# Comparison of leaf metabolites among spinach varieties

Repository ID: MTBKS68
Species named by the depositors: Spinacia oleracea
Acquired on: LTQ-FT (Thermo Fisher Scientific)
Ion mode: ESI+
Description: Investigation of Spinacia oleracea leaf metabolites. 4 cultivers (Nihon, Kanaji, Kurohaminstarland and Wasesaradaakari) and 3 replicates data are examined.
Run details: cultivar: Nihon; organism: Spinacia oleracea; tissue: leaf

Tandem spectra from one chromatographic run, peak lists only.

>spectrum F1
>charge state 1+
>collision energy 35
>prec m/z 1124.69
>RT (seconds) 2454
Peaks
995.58		7
1038.67		4
1062.74		2
1066.51		100
1096.67		3
1106.59		25

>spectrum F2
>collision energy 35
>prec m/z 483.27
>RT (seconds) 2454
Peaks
220.05		36
307.18		33
324.35		23
339.15		45
343.71		26
344.37		38
354.14		25
378.06		65
406.74		27
419.29		32
423.03		34
424.01		39
441.89		36
452.36		25
455.16		48
465.03		100
466.26		82
474.26		27

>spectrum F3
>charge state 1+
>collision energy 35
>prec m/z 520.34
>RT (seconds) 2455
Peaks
184.17		35
502.31		100

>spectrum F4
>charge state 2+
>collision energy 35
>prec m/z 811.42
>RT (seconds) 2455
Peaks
666.37		13
679.80		10
680.44		42
681.42		3
722.74		8
723.41		3
728.52		4
736.91		100
788.48		18
793.22		3
793.98		4
995.49		3
1065.38		3
1066.41		6
1165.15		17
1166.60		4
1221.61		3
1222.54		7

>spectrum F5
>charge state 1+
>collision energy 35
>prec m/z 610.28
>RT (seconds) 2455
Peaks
195.14		18
196.26		6
236.21		9
237.27		4
365.19		13
366.20		13
368.20		13
369.18		10
397.21		86
398.17		96
435.47		5
436.16		13
437.22		11
448.16		100
449.19		95
577.20		13
578.28		33
592.26		5

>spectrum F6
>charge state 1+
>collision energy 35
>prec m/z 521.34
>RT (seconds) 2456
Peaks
184.16		51
185.24		6
345.15		30
465.32		4
502.43		58
503.36		100

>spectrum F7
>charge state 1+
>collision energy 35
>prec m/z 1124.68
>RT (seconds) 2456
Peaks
864.52		2
899.39		2
995.58		8
1038.50		4
1062.75		2
1066.04		23
1066.67		100
1096.67		4
1106.59		27

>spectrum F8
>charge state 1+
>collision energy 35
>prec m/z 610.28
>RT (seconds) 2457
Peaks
195.05		14
196.21		4
236.12		6
237.24		5
337.35		4
365.20		8
366.31		11
368.22		6
369.24		9
397.20		46
398.24		98
436.22		6
437.14		11
448.24		57
449.30		100
577.39		6
578.30		32
592.20		5

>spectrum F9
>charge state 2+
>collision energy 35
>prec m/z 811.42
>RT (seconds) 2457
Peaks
666.18		10
666.89		5
680.34		54
681.35		3
723.00		14
736.91		100
738.04		3
788.35		15
789.01		6
793.52		9
995.39		3
1065.64		4
1066.54		6
1067.51		4
1164.60		7
1165.56		17
1166.63		5
1222.54		7

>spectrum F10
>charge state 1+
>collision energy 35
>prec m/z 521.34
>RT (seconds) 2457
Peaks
184.11		42
185.15		6
345.05		19
465.26		3
502.35		44
503.30		100

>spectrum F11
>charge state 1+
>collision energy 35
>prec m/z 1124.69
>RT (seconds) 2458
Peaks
864.55		2
995.60		6
1038.62		2
1066.47		100
1096.49		3
1106.62		22

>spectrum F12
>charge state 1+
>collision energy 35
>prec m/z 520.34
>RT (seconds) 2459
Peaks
184.14		35
502.31		100
